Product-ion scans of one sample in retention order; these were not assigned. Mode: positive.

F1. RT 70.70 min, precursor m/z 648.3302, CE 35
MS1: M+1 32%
m/e | relative abundance
----- | -----
191.1184 | 4
205.1428 | 2
221.0358 | 2
223.1092 | 11
274.0346 | 5
309.2877 | 2
315.1472 | 6
327.1608 | 14
331.2050 | 2
341.2984 | 15
342.3096 | 4
373.2109 | 70
374.2192 | 15
381.2682 | 3
399.2753 | 6
416.3027 | 18
417.3997 | 2
444.3436 | 5
451.2604 | 2
501.4301 | 4
502.4010 | 6
503.3508 | 2
519.2979 | 100
520.3776 | 22
573.3009 | 8
574.4790 | 2
630.4090 | 3
631.4897 | 3

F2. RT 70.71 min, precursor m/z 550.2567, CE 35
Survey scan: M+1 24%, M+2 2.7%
m/e | relative abundance
----- | -----
403.2828 | 100
421.0807 | 8
475.3714 | 7

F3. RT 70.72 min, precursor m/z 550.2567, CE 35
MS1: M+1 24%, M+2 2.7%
m/e | relative abundance
----- | -----
179.1040 | 2
403.3173 | 100
404.2836 | 30
421.1023 | 11
475.2697 | 8
476.3474 | 2

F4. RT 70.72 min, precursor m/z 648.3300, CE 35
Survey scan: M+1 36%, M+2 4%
m/e | relative abundance
----- | -----
191.2033 | 4
205.2027 | 3
209.0846 | 3
221.1437 | 4
223.1600 | 14
249.1909 | 3
263.1514 | 3
274.2804 | 5
309.2162 | 3
315.2483 | 6
327.3004 | 13
331.2968 | 3
341.3218 | 20
373.2725 | 93
381.2475 | 2
399.3368 | 10
416.2145 | 20
444.1546 | 4
451.3592 | 3
500.3637 | 2
501.4296 | 2
502.4133 | 7
518.7576 | 13
519.4565 | 100
573.4333 | 14
630.5352 | 5

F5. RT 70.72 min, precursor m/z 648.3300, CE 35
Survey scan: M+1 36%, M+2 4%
m/e | relative abundance
----- | -----
191.2388 | 3
195.0746 | 2
205.1732 | 2
209.0786 | 2
223.1309 | 9
249.1598 | 2
274.0198 | 5
305.1516 | 2
309.2132 | 2
315.1687 | 6
327.1682 | 11
331.2930 | 3
341.2308 | 14
342.3793 | 4
373.2808 | 68
374.2709 | 11
399.2905 | 9
400.3994 | 3
416.2450 | 18
417.3019 | 3
427.3975 | 2
444.2463 | 5
451.2094 | 2
502.3873 | 6
519.3203 | 100
520.3382 | 21
573.3564 | 8
574.3284 | 3
630.3853 | 4

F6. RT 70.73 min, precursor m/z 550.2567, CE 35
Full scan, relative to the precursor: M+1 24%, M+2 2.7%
m/e | relative abundance
----- | -----
403.3433 | 30
404.3304 | 100
405.3282 | 68
421.2896 | 4
422.2152 | 11
423.2803 | 5
475.5339 | 2
476.3309 | 7
477.3014 | 8
533.3958 | 3
534.3561 | 2

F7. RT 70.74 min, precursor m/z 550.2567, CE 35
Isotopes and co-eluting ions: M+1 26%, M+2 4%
m/e | relative abundance
----- | -----
403.2922 | 100
421.1527 | 7
475.3472 | 8

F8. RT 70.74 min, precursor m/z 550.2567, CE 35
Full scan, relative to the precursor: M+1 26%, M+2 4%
m/e | relative abundance
----- | -----
403.3130 | 100
404.3073 | 26
421.1201 | 11
422.2193 | 2
475.3067 | 7
476.3017 | 2

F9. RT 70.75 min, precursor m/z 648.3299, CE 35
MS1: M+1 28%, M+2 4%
m/e | relative abundance
----- | -----
191.1185 | 5
205.1728 | 3
207.0748 | 2
208.9200 | 2
221.1250 | 2
223.1165 | 13
235.1348 | 2
265.2154 | 3
274.2220 | 4
309.1909 | 4
313.2867 | 2
315.1998 | 7
317.1844 | 2
327.2388 | 14
331.2778 | 2
341.2689 | 15
373.2236 | 74
381.2999 | 2
399.3810 | 10
416.2222 | 16
444.2757 | 6
451.2161 | 3
500.4739 | 2
501.3545 | 2
502.4070 | 6
517.7581 | 2
519.3127 | 100
573.4406 | 13
630.3684 | 3
631.5403 | 2

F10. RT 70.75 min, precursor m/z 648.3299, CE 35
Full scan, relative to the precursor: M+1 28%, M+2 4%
m/e | relative abundance
----- | -----
191.2117 | 4
223.0250 | 8
231.1834 | 2
249.0945 | 2
274.0651 | 5
309.2088 | 2
315.1962 | 7
327.2138 | 10
331.2811 | 2
341.2249 | 18
342.3127 | 5
373.2361 | 73
374.3048 | 17
381.2450 | 2
399.2758 | 8
416.2724 | 18
417.2586 | 5
444.2543 | 4
451.3327 | 2
501.3253 | 3
502.4127 | 6
519.2770 | 100
520.2964 | 22
573.3963 | 10
574.4933 | 4
630.4575 | 4
631.4527 | 3

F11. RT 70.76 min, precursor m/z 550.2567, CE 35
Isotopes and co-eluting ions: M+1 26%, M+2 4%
m/e | relative abundance
----- | -----
179.1413 | 3
403.4000 | 37
404.3240 | 100
405.3239 | 94
421.0785 | 3
422.1632 | 11
423.2499 | 7
476.3127 | 8
477.2925 | 9
533.4301 | 3

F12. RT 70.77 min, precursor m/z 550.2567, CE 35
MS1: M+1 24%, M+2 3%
m/e | relative abundance
----- | -----
403.2953 | 100
421.2128 | 8
475.2880 | 8

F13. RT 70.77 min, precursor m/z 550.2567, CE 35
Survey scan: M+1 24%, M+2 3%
m/e | relative abundance
----- | -----
403.3337 | 100
404.3040 | 30
421.1376 | 11
422.1423 | 2
475.3033 | 8
476.3212 | 3

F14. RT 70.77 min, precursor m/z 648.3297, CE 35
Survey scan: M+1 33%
m/e | relative abundance
----- | -----
191.1736 | 3
195.1472 | 2
203.1293 | 2
205.1724 | 3
221.1346 | 2
223.1373 | 12
273.9231 | 5
305.2506 | 2
309.2119 | 4
310.2949 | 2
315.1863 | 8
327.2431 | 11
331.2064 | 4
341.2756 | 13
373.3242 | 79
381.2420 | 2
399.3771 | 8
416.2866 | 15
444.3303 | 4
501.5160 | 4
502.4141 | 5
519.2766 | 100
572.8011 | 2
573.4451 | 10
629.9301 | 3
630.5954 | 3

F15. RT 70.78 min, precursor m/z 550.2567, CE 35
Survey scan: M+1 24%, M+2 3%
m/e | relative abundance
----- | -----
403.3212 | 26
404.3206 | 66
405.3031 | 100
421.3782 | 3
422.2577 | 7
423.2912 | 6
476.2858 | 5
477.3403 | 10
533.6699 | 2
534.4067 | 2

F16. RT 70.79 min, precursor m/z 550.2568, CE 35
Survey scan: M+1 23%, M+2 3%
m/e | relative abundance
----- | -----
403.2715 | 100
421.1448 | 8
475.2787 | 8

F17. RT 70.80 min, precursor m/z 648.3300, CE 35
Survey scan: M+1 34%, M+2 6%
m/e | relative abundance
----- | -----
191.0932 | 5
208.9354 | 2
221.1413 | 2
223.0982 | 10
249.1026 | 3
274.1902 | 3
309.3840 | 2
315.1572 | 7
317.2447 | 2
327.2413 | 13
331.3424 | 4
341.1959 | 16
371.4533 | 2
373.3196 | 70
399.3068 | 11
416.2007 | 21
444.2067 | 4
500.4703 | 3
501.3584 | 4
502.4189 | 6
519.2720 | 100
572.4807 | 2
573.3693 | 10
630.4368 | 6

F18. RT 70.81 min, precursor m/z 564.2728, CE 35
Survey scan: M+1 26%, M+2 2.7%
m/e | relative abundance
----- | -----
385.3182 | 3
417.3258 | 100
435.1535 | 7
475.2849 | 7
488.2571 | 2
489.3372 | 7
546.3272 | 5

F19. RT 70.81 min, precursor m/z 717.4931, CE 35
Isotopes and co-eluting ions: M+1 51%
m/e | relative abundance
----- | -----
284.2361 | 4
298.2434 | 2
326.2791 | 10
343.3612 | 23
358.3132 | 11
375.2842 | 100

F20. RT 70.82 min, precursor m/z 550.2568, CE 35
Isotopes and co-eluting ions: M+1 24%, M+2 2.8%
m/e | relative abundance
----- | -----
403.3099 | 100
421.2861 | 7
475.3825 | 9

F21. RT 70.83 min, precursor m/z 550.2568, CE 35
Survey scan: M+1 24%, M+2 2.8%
m/e | relative abundance
----- | -----
403.3653 | 100
404.3288 | 28
421.1497 | 11
422.2208 | 2
475.3290 | 8
476.3200 | 3

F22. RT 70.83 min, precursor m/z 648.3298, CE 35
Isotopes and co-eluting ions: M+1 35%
m/e | relative abundance
----- | -----
191.1231 | 5
203.1218 | 3
217.0638 | 3
221.0765 | 3
223.1096 | 15
249.2142 | 3
274.0937 | 5
305.2488 | 3
309.1561 | 3
315.2088 | 5
317.1891 | 3
327.2121 | 12
331.2479 | 4
341.2815 | 15
342.3132 | 3
373.2307 | 77
381.2484 | 3
399.3629 | 9
415.7258 | 5
416.4180 | 14
444.1490 | 4
451.2399 | 3
500.2822 | 4
501.3187 | 6
502.3500 | 4
519.3192 | 100
573.5191 | 12
604.2421 | 2
629.5146 | 5
630.4396 | 5

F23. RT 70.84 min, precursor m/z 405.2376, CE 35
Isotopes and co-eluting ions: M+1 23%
m/e | relative abundance
----- | -----
130.1247 | 4
157.1364 | 2
192.2037 | 3
193.1442 | 5
196.1382 | 4
208.1269 | 3
210.9306 | 2
215.1364 | 4
225.0765 | 24
233.1980 | 2
235.1485 | 2
246.1912 | 2
253.1395 | 2
258.1950 | 7
259.2625 | 8
276.2953 | 10
341.2856 | 4
342.3596 | 7
352.3626 | 2
359.2800 | 12
360.2795 | 4
369.3015 | 43
370.3330 | 23
377.4619 | 4
387.2394 | 100
388.2806 | 65

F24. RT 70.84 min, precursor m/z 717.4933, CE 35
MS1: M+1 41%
m/e | relative abundance
----- | -----
284.2846 | 3
326.2697 | 8
343.3047 | 26
357.3857 | 2
358.3924 | 10
375.3098 | 100
699.1523 | 2

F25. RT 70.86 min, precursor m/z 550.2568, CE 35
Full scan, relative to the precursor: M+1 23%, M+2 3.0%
m/e | relative abundance
----- | -----
403.2867 | 100
404.3028 | 35
421.1021 | 11
422.1882 | 2
475.3232 | 7
476.3404 | 4

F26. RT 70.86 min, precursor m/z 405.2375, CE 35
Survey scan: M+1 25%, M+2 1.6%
m/e | relative abundance
----- | -----
130.0457 | 5
157.0985 | 2
191.1412 | 2
192.2023 | 3
193.1935 | 4
196.1558 | 3
208.0753 | 3
211.1675 | 2
215.1230 | 3
225.1420 | 24
235.0281 | 4
241.2516 | 3
246.1650 | 2
253.1520 | 2
258.2698 | 7
259.2970 | 9
276.1610 | 11
324.3843 | 3
341.2013 | 4
342.3498 | 7
359.2976 | 14
360.3313 | 5
369.3029 | 39
370.3782 | 26
377.3843 | 6
387.2710 | 100
388.2668 | 75

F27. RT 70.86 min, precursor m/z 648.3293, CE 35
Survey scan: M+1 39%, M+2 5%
m/e | relative abundance
----- | -----
183.2193 | 2
189.1156 | 2
191.0913 | 3
217.0435 | 2
220.9768 | 4
223.0808 | 16
274.1579 | 4
305.0911 | 2
309.1546 | 6
315.1534 | 9
327.2162 | 9
331.3034 | 3
341.3099 | 11
342.3384 | 2
373.2678 | 70
399.4039 | 8
415.6672 | 5
416.4204 | 19
427.2874 | 3
444.1508 | 3
500.3331 | 4
501.3743 | 6
502.4738 | 8
519.3481 | 100
573.3858 | 13
629.8447 | 5
630.5309 | 7
631.4682 | 3

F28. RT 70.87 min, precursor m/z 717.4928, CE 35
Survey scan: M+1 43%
m/e | relative abundance
----- | -----
284.2689 | 4
300.1847 | 3
326.3701 | 9
343.3135 | 24
358.2977 | 10
375.3525 | 100
698.4775 | 2

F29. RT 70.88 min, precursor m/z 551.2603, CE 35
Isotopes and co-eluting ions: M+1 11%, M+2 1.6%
m/e | relative abundance
----- | -----
403.2981 | 100
404.2979 | 32
421.1254 | 11
422.1510 | 2
475.2875 | 7
476.3426 | 3

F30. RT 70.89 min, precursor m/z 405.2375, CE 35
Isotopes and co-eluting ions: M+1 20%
m/e | relative abundance
----- | -----
129.9572 | 4
182.0187 | 2
192.1919 | 2
193.1786 | 6
196.1559 | 3
207.9635 | 4
215.1517 | 4
225.1351 | 25
233.0869 | 2
234.9890 | 3
241.2842 | 4
253.0201 | 2
258.2121 | 7
259.2864 | 7
276.2942 | 9
324.2996 | 3
341.2355 | 4
342.3039 | 8
352.2488 | 2
359.3539 | 14
360.3434 | 6
369.2932 | 44
370.3201 | 25
377.4228 | 5
387.2729 | 100
388.2701 | 70

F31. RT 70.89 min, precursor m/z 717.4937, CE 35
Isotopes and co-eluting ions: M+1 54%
m/e | relative abundance
----- | -----
284.2369 | 2
317.2451 | 2
326.3849 | 7
343.3125 | 22
358.3187 | 9
375.3478 | 100

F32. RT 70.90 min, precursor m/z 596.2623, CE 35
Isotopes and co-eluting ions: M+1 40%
m/e | relative abundance
----- | -----
489.2617 | 8
564.4362 | 100

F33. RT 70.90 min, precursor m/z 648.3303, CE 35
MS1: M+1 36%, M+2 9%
m/e | relative abundance
----- | -----
207.0790 | 2
209.1283 | 3
221.0765 | 3
223.1738 | 14
245.1247 | 3
274.1143 | 3
309.1383 | 5
310.3305 | 2
313.2036 | 3
314.1748 | 3
315.1627 | 5
327.2928 | 11
341.1771 | 12
342.2790 | 2
367.2055 | 2
370.4382 | 3
371.3795 | 3
373.2410 | 76
381.3265 | 4
399.2761 | 7
406.0602 | 3
415.7126 | 5
416.3869 | 13
444.2040 | 3
451.5133 | 2
500.4272 | 3
501.4404 | 13
502.4108 | 7
518.6306 | 14
519.3840 | 100
573.3000 | 8
614.4589 | 2
629.3779 | 6
630.3594 | 7
631.5035 | 3
639.4427 | 3

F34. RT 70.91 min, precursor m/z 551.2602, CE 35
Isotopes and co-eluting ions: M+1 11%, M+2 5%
m/e | relative abundance
----- | -----
403.3107 | 100
404.3148 | 38
421.1827 | 11
422.2139 | 3
475.2808 | 8
476.3884 | 3
532.3602 | 2

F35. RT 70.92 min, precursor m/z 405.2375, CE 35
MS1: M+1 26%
m/e | relative abundance
----- | -----
130.0120 | 5
157.1647 | 2
175.1691 | 2
182.1149 | 3
192.1067 | 4
193.0910 | 5
196.1350 | 4
208.1635 | 3
211.2014 | 2
215.1831 | 4
225.1569 | 28
233.1414 | 3
235.0672 | 3
241.1822 | 4
253.1350 | 3
258.2826 | 6
259.2878 | 7
276.2132 | 10
324.2289 | 5
341.3291 | 4
342.3040 | 6
352.2556 | 2
359.2627 | 12
360.3190 | 5
369.3158 | 45
370.3071 | 25
377.4611 | 5
387.2861 | 100
388.2625 | 76

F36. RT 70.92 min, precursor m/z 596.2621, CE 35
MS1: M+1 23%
m/e | relative abundance
----- | -----
489.3371 | 10
564.3505 | 100

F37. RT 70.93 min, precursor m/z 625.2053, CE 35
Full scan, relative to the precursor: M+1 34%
m/e | relative abundance
----- | -----
299.2204 | 21
309.2711 | 4
311.0575 | 3
327.1093 | 4
351.2032 | 25
403.2731 | 100
404.3586 | 23
421.1541 | 3
469.2844 | 3
487.2170 | 41
489.2209 | 6
589.3662 | 3
606.0906 | 2
607.2311 | 9

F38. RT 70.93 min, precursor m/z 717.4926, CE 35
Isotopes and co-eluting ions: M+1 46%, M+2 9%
m/e | relative abundance
----- | -----
284.2655 | 3
317.2799 | 2
326.3438 | 9
343.3058 | 25
358.3443 | 9
375.3254 | 100
699.4487 | 2

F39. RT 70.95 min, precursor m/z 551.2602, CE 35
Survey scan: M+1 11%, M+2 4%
m/e | relative abundance
----- | -----
178.9842 | 2
308.1913 | 2
403.2971 | 100
404.3027 | 46
421.1574 | 13
422.2227 | 3
475.2661 | 9
476.3837 | 4
532.3452 | 2

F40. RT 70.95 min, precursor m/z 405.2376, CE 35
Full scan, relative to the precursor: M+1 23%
m/e | relative abundance
----- | -----
130.1082 | 5
157.0590 | 2
192.1738 | 3
193.2196 | 6
196.0592 | 4
215.0660 | 5
225.0948 | 24
241.1184 | 2
253.2101 | 2
258.1918 | 6
259.2657 | 8
276.2168 | 8
324.2177 | 3
341.3506 | 2
342.3625 | 6
352.4100 | 3
359.1806 | 12
360.3676 | 5
369.2611 | 36
370.3392 | 24
377.4268 | 5
387.2535 | 100
388.3082 | 67

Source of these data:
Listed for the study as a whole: Petroselinum crispum, blank sample
Acquired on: LTQ-FT (Thermo Fisher Scientific)
Sample: tissue: root; cultivar: Paramount; organism: Petroselinum crispum; treatment: cultivation shelf grown
Project: LC-MS analysis of parsley
